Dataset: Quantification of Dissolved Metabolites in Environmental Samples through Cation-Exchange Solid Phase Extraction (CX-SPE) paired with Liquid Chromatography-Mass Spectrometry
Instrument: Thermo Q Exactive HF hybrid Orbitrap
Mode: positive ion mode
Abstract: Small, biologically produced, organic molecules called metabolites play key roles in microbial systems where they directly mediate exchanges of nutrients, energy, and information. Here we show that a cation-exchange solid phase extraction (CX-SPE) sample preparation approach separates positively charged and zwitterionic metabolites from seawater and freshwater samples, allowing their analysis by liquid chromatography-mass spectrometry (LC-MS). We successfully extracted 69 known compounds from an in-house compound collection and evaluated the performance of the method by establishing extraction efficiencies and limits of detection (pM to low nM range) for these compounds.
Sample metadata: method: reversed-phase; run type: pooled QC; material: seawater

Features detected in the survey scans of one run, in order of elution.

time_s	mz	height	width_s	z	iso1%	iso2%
64	233.531	1.3e5	2	-	-	-
64	200.071	1.0e5	2	-	-	-
64	205.029	7.4e4	3	-	-	-
64	187.094	5.5e4	2	-	-	-
64	133.086	2.3e5	2	-	-	-
64	177.112	1.3e5	3	-	-	-
64	95.061	9.1e4	2	-	-	-
64	153.055	7.6e4	40	-	-	-
64	260.076	7.5e4	1	-	-	-
64	233.079	7.2e4	2	-	-	-
64	137.552	5.7e4	2	-	-	-
64	664.117	5.1e4	2	-	-	-
65	233.038	4.1e5	3	-	-	-
65	113.065	2.6e5	2	-	-	-
65	138.043	2.2e5	2	-	-	-
65	114.534	1.6e5	2	-	-	-
65	179.567	1.6e5	2	-	-	-
65	219.054	1.5e5	3	-	-	-
65	234.077	1.4e5	3	-	-	-
65	412.043	1.4e5	2	-	-	-
65	132.073	1.4e5	3	-	-	-
65	205.044	1.3e5	2	-	-	-
65	209.065	1.3e5	2	-	-	-
65	247.045	1.2e5	2	-	-	-
65	246.070	1.1e5	2	-	-	-
65	180.159	9.3e4	4	-	-	-
65	154.098	8.8e4	2	-	-	-
65	221.075	8.6e4	2	-	-	-
65	169.069	8.5e4	3	-	-	-
65	233.084	8.1e4	1	-	-	-
65	116.547	8.0e4	3	-	-	-
65	117.091	8.0e4	4	-	-	-
65	453.069	7.3e4	1	-	-	-
65	223.054	6.7e4	1	-	-	-
65	308.016	6.4e4	2	-	-	-
65	264.036	5.8e4	1	-	-	-
65	251.076	5.4e4	2	-	-	-
65	297.081	4.9e4	2	-	-	-
65	123.539	4.5e5	3	-	-	-
65	114.092	4.3e5	3	-	-	-
65	228.060	4.2e5	2	-	-	-
65	254.160	3.0e5	2	-	-	-
65	130.069	2.5e5	2	-	-	-
65	126.042	2.5e5	2	-	-	-
65	215.028	2.5e5	2	-	-	-
65	209.102	2.4e5	3	-	-	-
65	237.060	2.3e5	2	-	-	-
65	191.075	2.1e5	2	-	-	-
65	272.027	2.0e5	2	-	-	-
65	135.102	1.9e5	3	-	-	-
65	152.128	1.8e5	3	-	-	-
65	136.087	1.5e5	2	-	-	-
65	231.000	1.5e5	2	-	-	-
65	114.049	1.4e5	2	-	-	-
65	144.052	1.3e5	2	-	-	-
65	170.562	1.3e5	1	-	-	-
65	167.068	8.4e4	3	-	-	-
65	248.003	7.3e4	2	-	-	-
65	289.030	6.9e4	1	-	-	-
65	275.998	6.8e4	2	-	-	-
65	246.026	6.6e4	2	-	-	-
65	280.176	6.3e4	2	-	-	-
65	155.068	5.7e4	2	-	-	-
65	119.035	5.5e4	3	-	-	-
65	239.056	4.9e4	1	-	-	-
65	254.139	4.7e4	2	-	-	-
65	231.084	3.5e5	3	-	-	-
65	117.042	2.6e5	15	-	-	-
65	115.076	1.7e5	3	-	-	-
65	135.548	1.1e5	3	-	-	-
65	219.134	1.0e5	4	-	-	-
65	226.129	8.3e4	2	-	-	-
66	128.071	3.9e5	3	-	-	-
66	183.989	1.1e5	400	-	-	-
66	99.014	9.8e4	2	-	-	-
66	169.097	4.7e4	2	-	-	-
66	208.133	4.6e4	11	-	-	-
66	171.993	3.1e5	307	-	-	-
66	111.044	2.0e5	3	-	-	-
66	168.064	1.4e5	3	-	-	-
66	191.139	1.3e5	2	-	-	-
66	222.149	7.6e4	6	-	-	-
66	196.100	1.0e5	2	-	-	-
66	137.988	7.3e4	15	-	-	-
66	195.113	6.6e4	3	-	-	-
66	119.016	5.6e4	2	-	-	-
66	300.202	4.7e4	2	-	-	-
67	125.036	2.6e5	2	-	-	-
67	189.123	8.3e4	4	-	-	-
67	306.081	7.3e4	2	-	-	-
67	173.024	7.0e4	2	-	-	-
67	165.091	5.9e4	27	-	-	-
67	213.160	5.3e4	9	-	-	-
67	144.048	2.8e5	2	-	-	-
67	140.034	2.4e5	4	-	-	-
67	173.130	2.0e5	3	-	-	-
67	225.054	7.0e4	2	-	-	-
67	360.075	5.9e4	3	-	-	-
67	164.057	5.8e4	2	-	-	-
67	127.125	2.2e5	3	-	-	-
67	168.102	7.3e4	4	-	-	-
67	208.575	4.8e4	9	-	-	-
67	213.983	4.6e4	1	-	-	-
67	131.082	4.5e4	28	-	-	-
68	186.113	1.5e5	3	-	-	-
68	384.072	5.3e4	2	-	-	-
68	102.533	5.2e4	6	-	-	-
68	103.055	3.3e5	3	-	-	-
68	348.033	1.5e5	3	-	-	-
68	322.979	9.2e4	3	-	-	-
68	320.075	9.0e4	24	-	-	-
68	149.060	8.5e4	4	-	-	-
68	253.577	5.6e4	3	-	-	-
68	316.007	5.3e4	1	-	-	-
68	312.202	4.6e4	2	-	-	-
68	262.050	4.6e4	8	-	-	-
68	149.023	4.1e5	2	-	-	-
68	307.006	2.8e5	3	-	-	-
68	228.121	1.9e5	3	-	-	-
68	325.017	1.1e5	3	-	-	-
68	99.014	1.0e5	7	-	-	-
68	297.996	1.0e5	3	-	-	-
68	214.253	6.3e4	8	-	-	-
68	232.135	6.2e4	2	-	-	-
68	131.049	6.1e4	2	-	-	-
68	250.039	5.7e4	2	-	-	-
68	302.001	4.9e4	2	-	-	-
68	283.990	4.5e4	2	-	-	-
69	144.102	2.2e5	4	-	-	-
69	222.494	8.7e4	7	-	-	-
69	188.128	7.2e4	4	-	-	-
69	214.918	5.8e4	135	-	-	-
69	236.128	5.7e4	9	-	-	-
69	114.128	5.4e4	2	-	-	-
69	189.066	4.7e4	4	-	-	-
69	318.983	4.5e4	2	-	-	-
69	110.522	1.5e5	3	-	-	-
69	318.166	7.8e4	3	-	-	-
69	181.026	6.8e4	2	-	-	-
69	171.063	6.0e4	2	-	-	-
69	226.084	5.7e4	2	-	-	-
70	149.023	3.7e5	2	-	-	-
70	202.144	7.5e4	6	-	-	-
70	146.030	4.7e4	14	-	-	-
70	223.064	4.5e4	44	-	-	-
70	122.097	3.0e5	4	-	-	-
70	141.983	4.8e4	3	-	-	-
71	103.087	2.1e5	3	-	-	-
71	203.139	7.1e4	4	-	-	-
71	253.107	8.7e4	3	-	-	-
71	296.116	7.1e4	2	-	-	-
71	465.192	6.4e4	2	-	-	-
71	151.953	5.2e4	2	-	-	-
71	149.955	4.6e4	1	-	-	-
72	127.076	9.7e4	13	-	-	-
72	236.985	5.4e4	54	-	-	-
72	163.039	4.6e4	29	-	-	-
72	206.102	4.4e4	7	-	-	-
72	165.112	2.8e5	2	-	-	-
72	187.094	1.3e5	3	-	-	-
72	210.170	1.3e5	2	-	-	-
72	119.061	1.2e5	3	-	-	-
72	182.139	8.9e4	2	-	-	-
72	97.029	1.7e5	3	-	-	-
72	110.522	1.1e5	3	-	-	-
72	201.074	6.8e4	4	-	-	-
73	101.060	4.2e5	4	-	-	-
73	111.969	2.4e5	200	-	-	-
73	179.092	4.6e4	3	-	-	-
73	115.039	1.9e5	4	-	-	-
73	212.023	6.3e4	3	-	-	-
73	221.024	5.2e4	3	-	-	-
73	180.159	4.1e5	2	1	10	-
73	117.091	1.6e5	3	-	-	-
73	232.120	1.4e5	50	-	-	-
73	226.053	1.2e5	271	-	-	-
73	152.128	1.1e5	3	-	-	-
73	196.118	6.2e4	3	-	-	-
73	152.038	5.2e4	3	-	-	-
74	219.054	4.9e4	4	-	-	-
74	247.136	5.0e4	2	-	-	-
75	183.113	8.4e4	3	-	-	-
75	277.098	5.2e4	15	-	-	-
75	101.071	5.1e4	31	-	-	-
75	110.522	1.2e5	2	-	-	-
75	230.048	9.2e4	3	-	-	-
75	148.039	7.8e4	5	-	-	-
75	252.973	6.1e4	27	-	-	-
75	203.023	5.5e4	4	-	-	-
75	166.050	7.0e4	4	-	-	-
76	213.278	6.6e4	9	-	-	-
76	214.906	6.5e4	9	-	-	-
76	173.071	1.3e5	7	-	-	-
76	164.093	8.8e4	3	-	-	-
76	124.097	5.0e4	156	-	-	-
76	179.128	4.7e4	1	-	-	-
76	102.128	4.7e4	78	-	-	-
76	138.055	1.2e5	3	-	-	-
76	138.091	9.1e4	3	-	-	-
76	213.925	8.6e4	6	-	-	-
76	99.081	8.4e4	12	-	-	-
76	214.143	5.6e4	4	-	-	-
76	119.049	5.4e4	3	-	-	-
76	197.100	4.6e4	3	-	-	-
76	189.066	4.5e4	3	-	-	-
77	157.974	5.6e4	90	-	-	-
77	124.076	1.4e5	5	-	-	-
77	110.522	1.2e5	2	-	-	-
77	219.032	9.1e4	3	-	-	-
77	140.570	4.4e4	3	-	-	-
77	158.118	3.5e5	3	1	8	-
77	203.059	3.0e5	2	-	-	-
77	244.086	1.8e5	3	-	-	-
77	130.086	1.3e5	4	-	-	-
77	136.051	1.2e5	3	-	-	-
77	221.070	1.1e5	3	-	-	-
77	235.076	4.9e4	2	-	-	-
77	120.057	4.5e4	2	-	-	-
78	98.061	3.2e5	3	-	-	-
78	155.107	9.6e4	21	-	-	-
78	129.062	7.0e4	2	-	-	-
78	172.133	4.7e4	5	-	-	-
78	250.144	4.7e4	3	-	-	-
78	183.099	2.9e5	3	-	-	-
78	135.044	1.1e5	9	-	-	-
78	107.086	1.1e5	4	-	-	-
78	206.175	8.6e4	2	-	-	-
78	106.066	6.6e4	3	-	-	-
78	304.007	6.0e4	2	-	-	-
78	125.096	2.5e5	3	-	-	-
79	138.128	1.1e5	4	-	-	-
79	134.060	1.0e5	3	-	-	-
79	163.050	8.7e4	3	-	-	-
79	139.963	6.8e4	90	-	-	-
79	128.036	6.4e4	3	-	-	-
79	264.160	5.6e4	5	-	-	-
79	149.027	4.9e4	6	-	-	-
79	103.055	1.4e5	3	-	-	-
79	277.105	7.3e4	3	-	-	-
79	201.110	6.3e4	5	-	-	-
79	179.127	5.1e4	4	-	-	-
79	139.052	4.8e4	2	-	-	-
79	175.535	5.9e4	44	-	-	-
80	140.034	1.5e5	4	-	-	-
80	110.522	1.3e5	2	-	-	-
80	99.014	1.1e5	7	-	-	-
80	222.495	9.7e4	5	-	-	-
80	213.196	8.3e4	3	-	-	-
80	208.028	7.7e4	2	-	-	-
80	173.129	7.7e4	2	-	-	-
80	209.139	6.5e4	3	-	-	-
80	224.186	5.4e4	2	-	-	-
80	93.070	5.2e4	5	-	-	-
80	231.120	6.4e4	1	-	-	-
80	254.136	4.9e4	5	-	-	-
80	270.155	3.0e5	3	-	-	-
80	111.044	2.9e5	4	-	-	-
80	253.128	2.9e5	3	-	-	-
80	298.186	2.7e5	3	1	16	-
80	132.004	2.1e5	148	-	-	-
80	275.110	1.9e5	3	-	-	-
80	138.555	8.2e4	1	-	-	-
80	279.159	6.7e4	112	-	-	-
80	212.060	5.8e4	3	-	-	-
80	303.142	5.3e4	2	-	-	-
80	221.060	4.9e4	2	-	-	-
81	178.123	3.4e5	4	-	-	-
81	222.496	7.4e4	3	-	-	-
81	217.039	6.4e4	2	-	-	-
81	149.023	3.4e5	1	-	-	-
81	316.197	8.2e4	4	-	-	-
81	187.050	4.5e4	2	-	-	-
82	267.134	8.6e4	3	-	-	-
82	305.044	7.6e4	3	-	-	-
82	109.065	6.5e4	21	-	-	-
82	142.098	5.5e4	2	-	-	-
82	222.076	5.4e4	2	-	-	-
82	339.033	3.8e5	3	1	12	-
82	312.012	3.3e5	3	1	13	-
82	116.017	2.3e5	3	-	-	-
82	298.006	1.7e5	3	-	-	-
82	316.017	1.4e5	3	-	-	-
82	166.086	1.3e5	3	-	-	-
82	497.037	1.3e5	2	-	-	-
82	150.085	1.3e5	3	-	-	-
82	367.028	1.2e5	3	-	-	-
82	243.098	9.8e4	3	-	-	-
82	353.039	8.8e4	3	-	-	-
82	265.080	8.8e4	2	-	-	-
82	244.986	8.6e4	3	-	-	-
82	378.021	7.4e4	3	-	-	-
82	170.545	7.2e4	2	-	-	-
82	326.001	6.9e4	3	-	-	-
82	304.023	6.5e4	2	-	-	-
82	344.011	6.0e4	2	-	-	-
82	353.997	5.7e4	2	-	-	-
82	394.990	5.6e4	3	-	-	-
82	334.995	5.4e4	2	-	-	-
82	252.144	5.2e4	3	-	-	-
82	117.055	5.2e4	5	-	-	-
82	176.972	3.5e5	165	-	-	-
82	332.999	1.6e5	3	-	-	-
82	330.023	1.5e5	3	-	-	-
82	182.053	1.1e5	2	-	-	-
82	279.995	7.2e4	3	-	-	-
82	340.966	6.8e4	2	-	-	-
82	210.044	6.4e4	5	-	-	-
82	327.050	5.4e4	2	-	-	-
82	323.055	5.0e4	2	-	-	-
82	155.975	4.8e4	48	-	-	-
83	327.039	9.0e4	3	-	-	-
83	97.040	5.4e4	13	-	-	-
83	222.113	5.1e4	16	-	-	-
83	208.133	7.3e4	4	-	-	-
83	137.046	1.7e5	3	-	-	-
83	135.081	1.0e5	3	-	-	-
83	169.086	5.7e4	28	-	-	-
84	489.532	7.1e4	3	-	-	-
84	147.055	5.4e4	4	-	-	-
84	99.014	1.1e5	4	-	-	-
84	186.113	5.5e4	7	-	-	-
84	183.015	5.0e4	3	-	-	-
84	237.087	3.4e5	3	1	11	-
84	173.081	8.8e4	6	-	-	-
84	127.075	8.7e4	2	-	-	-
84	226.039	7.3e4	3	-	-	-
84	512.535	5.9e4	3	-	-	-
85	113.060	2.0e5	6	-	-	-
85	174.055	4.7e4	3	-	-	-
85	197.941	2.1e5	3	-	-	-
85	127.039	1.3e5	4	-	-	-
85	230.048	2.1e5	3	-	-	-
85	231.971	1.3e5	75	-	-	-
85	143.070	7.0e4	20	-	-	-
85	173.081	6.8e4	2	-	-	-
85	176.092	6.6e4	2	-	-	-
85	123.117	5.9e4	7	-	-	-
86	116.972	9.5e4	53	-	-	-
86	186.981	7.8e4	15	-	-	-
86	350.012	5.8e4	2	-	-	-
86	141.055	5.6e4	16	-	-	-
86	111.021	3.3e5	102	-	-	-
86	99.513	2.5e5	150	-	-	-
86	115.964	2.1e5	81	-	-	-
86	147.031	1.9e5	408	-	-	-
86	184.986	1.5e5	125	-	-	-
86	141.984	6.2e4	7	-	-	-
86	133.975	5.8e4	3	-	-	-
86	155.045	5.1e4	3	-	-	-
86	143.082	4.6e4	10	-	-	-
86	142.977	4.5e4	15	-	-	-
86	100.510	1.0e5	7	-	-	-
87	172.133	1.5e5	6	-	-	-
87	218.092	6.7e4	3	-	-	-
87	180.102	1.3e5	4	-	-	-
87	97.515	1.3e5	114	-	-	-
87	330.212	6.1e4	3	-	-	-
88	99.014	1.0e5	3	-	-	-
88	139.087	4.8e4	2	-	-	-
88	130.065	2.0e5	4	-	-	-
89	155.118	6.6e4	3	-	-	-
89	238.165	4.7e4	2	-	-	-
89	170.961	4.6e4	34	-	-	-
89	127.076	1.3e5	6	-	-	-
89	155.070	8.9e4	4	-	-	-
89	135.055	6.2e4	2	-	-	-
89	146.060	1.4e5	3	-	-	-
89	198.149	6.7e4	4	-	-	-
89	171.065	5.7e4	5	-	-	-
90	229.155	5.4e4	5	-	-	-
90	114.965	8.5e4	180	-	-	-
90	447.347	1.3e5	4	-	-	-
90	392.288	7.2e4	6	-	-	-
90	209.139	1.7e5	3	-	-	-
90	210.149	6.2e4	5	-	-	-
91	231.120	8.5e4	2	-	-	-
91	254.196	8.5e4	3	-	-	-
91	253.118	4.5e4	4	-	-	-
91	226.165	6.2e4	3	-	-	-
91	185.117	6.0e4	15	-	-	-
91	99.014	1.1e5	7	-	-	-
92	201.110	5.5e4	2	-	-	-
92	240.144	4.8e4	3	-	-	-
92	245.100	4.5e4	2	-	-	-
92	179.128	1.2e5	3	-	-	-
92	224.186	6.2e4	3	-	-	-
92	195.123	5.2e4	19	-	-	-
92	277.098	5.0e4	22	-	-	-
93	196.155	5.6e4	3	-	-	-
93	131.070	5.1e4	13	-	-	-
93	170.118	2.5e5	3	-	-	-
93	127.076	7.8e4	3	-	-	-
93	216.159	6.6e4	5	-	-	-
93	182.013	6.7e4	15	-	-	-
93	147.102	5.8e4	3	-	-	-
94	171.102	5.6e4	3	-	-	-
94	159.965	4.6e4	6	-	-	-
94	117.091	7.2e4	3	-	-	-
94	166.144	5.9e4	4	-	-	-
94	102.533	4.8e4	8	-	-	-
